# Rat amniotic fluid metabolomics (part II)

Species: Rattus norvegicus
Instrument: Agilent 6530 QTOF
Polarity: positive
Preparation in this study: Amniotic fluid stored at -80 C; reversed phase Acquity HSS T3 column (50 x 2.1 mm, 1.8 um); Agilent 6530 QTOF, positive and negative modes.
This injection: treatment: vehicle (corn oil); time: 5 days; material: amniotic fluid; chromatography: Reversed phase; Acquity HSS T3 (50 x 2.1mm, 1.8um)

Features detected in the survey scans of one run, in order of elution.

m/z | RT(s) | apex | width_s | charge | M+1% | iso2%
905.759 | 1423 | 2.0e3 | 32 | - | - | -
785.513 | 1423 | 1.9e3 | 4 | 1 | 73 | -
187.984 | 1423 | 4.4e3 | 76 | - | - | -
380.248 | 1423 | 1.8e3 | 6 | - | - | -
133.930 | 1424 | 7.3e3 | 80 | - | - | -
176.953 | 1424 | 7.5e3 | 80 | - | - | -
305.018 | 1424 | 3.0e3 | 81 | - | - | -
737.578 | 1424 | 2.0e3 | 25 | 1 | 65 | -
908.776 | 1425 | 4.1e3 | 41 | - | - | -
157.083 | 1425 | 2.0e3 | 39 | - | - | -
139.987 | 1425 | 5.4e3 | 105 | - | - | -
144.979 | 1425 | 5.1e3 | 6 | - | - | -
135.926 | 1425 | 5.1e3 | 79 | - | - | -
395.224 | 1425 | 2.7e3 | 12 | 1 | 30 | 55
726.507 | 1426 | 3.1e3 | 4 | - | - | -
855.728 | 1426 | 2.9e3 | 7 | - | - | -
371.739 | 1426 | 6.3e3 | 6 | 2 | 42 | -
167.064 | 1426 | 5.5e3 | 5 | - | - | -
727.548 | 1426 | 3.8e3 | 3 | - | - | -
304.946 | 1426 | 2.6e3 | 5 | - | - | -
318.946 | 1426 | 2.3e3 | 17 | - | - | -
704.524 | 1427 | 4.3e3 | 5 | 1 | 46 | 20
449.370 | 1427 | 3.2e3 | 9 | - | - | -
127.980 | 1428 | 6.6e3 | 12 | - | - | -
449.365 | 1428 | 3.1e3 | 6 | - | - | -
364.255 | 1428 | 4.4e3 | 5 | 2 | 31 | -
689.557 | 1428 | 3.4e3 | 5 | 1 | 49 | -
379.262 | 1429 | 5.4e3 | 4 | 2 | 66 | -
719.570 | 1429 | 4.5e3 | 4 | - | - | -
263.683 | 1429 | 8.1e3 | 3 | 2 | 43 | -
243.169 | 1429 | 6.4e3 | 3 | 2 | 32 | -
531.337 | 1429 | 3.6e3 | 4 | - | - | -
392.309 | 1429 | 2.5e3 | 3 | - | - | -
485.345 | 1429 | 2.4e3 | 4 | - | - | -
169.124 | 1430 | 9.2e3 | 4 | 2 | 22 | -
210.150 | 1430 | 4.4e3 | 3 | - | - | -
318.269 | 1430 | 2.7e3 | 2 | - | - | -
338.342 | 1430 | 2.5e3 | 8 | - | - | -
117.958 | 1430 | 2.3e3 | 11 | - | - | -
97.972 | 1430 | 1.8e3 | 8 | - | - | -
754.539 | 1431 | 5.8e3 | 4 | 1 | 48 | 24
569.383 | 1431 | 5.5e3 | 3 | 1 | 35 | -
370.354 | 1431 | 3.1e3 | 15 | - | - | -
100.962 | 1431 | 2.8e3 | 82 | - | - | -
425.342 | 1431 | 2.2e3 | 5 | - | - | -
396.747 | 1431 | 4.8e3 | 4 | 2 | 63 | -
419.352 | 1431 | 2.2e3 | 4 | - | - | -
128.978 | 1431 | 2.2e3 | 14 | - | - | -
647.373 | 1431 | 2.0e3 | 4 | - | - | -
776.533 | 1432 | 2.6e3 | 5 | 1 | 46 | -
285.179 | 1432 | 2.1e3 | 3 | - | - | -
700.576 | 1432 | 4.8e3 | 4 | 1 | 59 | -
423.345 | 1432 | 2.5e3 | 5 | - | - | -
290.928 | 1432 | 2.3e3 | 16 | - | - | -
191.021 | 1433 | 2.3e3 | 18 | - | - | -
142.031 | 1433 | 2.1e3 | 5 | - | - | -
483.352 | 1433 | 1.9e3 | 9 | - | - | -
304.945 | 1433 | 2.7e3 | 6 | - | - | -
381.311 | 1433 | 2.7e3 | 5 | - | - | -
190.976 | 1433 | 2.0e3 | 7 | - | - | -
730.540 | 1434 | 7.5e3 | 5 | 1 | 44 | -
384.747 | 1434 | 6.7e3 | 4 | 2 | 51 | -
185.110 | 1434 | 5.9e3 | 17 | - | - | -
365.319 | 1434 | 5.0e3 | 5 | 1 | 32 | -
363.305 | 1434 | 3.8e3 | 4 | - | - | -
64.016 | 1434 | 3.6e3 | 45 | - | - | -
214.985 | 1434 | 2.8e3 | 46 | - | - | -
421.755 | 1434 | 1.8e3 | 6 | - | - | -
382.323 | 1435 | 6.3e3 | 5 | 1 | 39 | -
323.226 | 1435 | 2.3e3 | 7 | - | - | -
905.761 | 1435 | 1.9e3 | 8 | - | - | -
750.565 | 1435 | 1.9e3 | 5 | - | - | -
182.970 | 1436 | 4.7e3 | 53 | 1 | 21 | -
929.754 | 1436 | 3.9e3 | 40 | 1 | 59 | -
928.744 | 1436 | 3.5e3 | 11 | - | - | -
394.760 | 1436 | 2.6e3 | 4 | - | - | -
502.216 | 1436 | 3.1e3 | 21 | - | - | -
161.971 | 1436 | 2.9e3 | 60 | - | - | -
711.554 | 1436 | 1.8e3 | 10 | 1 | 56 | -
210.009 | 1436 | 1.8e3 | 71 | - | - | -
127.956 | 1437 | 9.8e3 | 21 | - | - | -
127.981 | 1437 | 6.3e3 | 5 | - | - | -
855.734 | 1437 | 3.2e3 | 44 | 1 | 39 | -
309.211 | 1437 | 2.8e3 | 29 | - | - | -
205.988 | 1437 | 2.7e3 | 113 | - | - | -
927.741 | 1437 | 5.0e3 | 34 | - | - | -
336.222 | 1437 | 2.4e3 | 13 | - | - | -
168.015 | 1437 | 2.2e3 | 101 | - | - | -
409.754 | 1438 | 6.9e3 | 5 | 2 | 51 | -
167.066 | 1438 | 5.6e3 | 7 | - | - | -
780.554 | 1438 | 5.5e3 | 5 | 1 | 64 | -
877.733 | 1438 | 2.3e3 | 35 | 1 | 63 | -
318.946 | 1438 | 2.2e3 | 8 | - | - | -
86.959 | 1438 | 2.0e3 | 66 | - | - | -
133.973 | 1438 | 1.9e3 | 5 | - | - | -
696.578 | 1438 | 9.8e3 | 11 | 1 | 31 | -
272.947 | 1439 | 3.2e3 | 12 | - | - | -
558.483 | 1439 | 2.9e3 | 3 | - | - | -
447.384 | 1439 | 2.5e3 | 4 | 1 | 34 | -
128.977 | 1439 | 2.1e3 | 16 | - | - | -
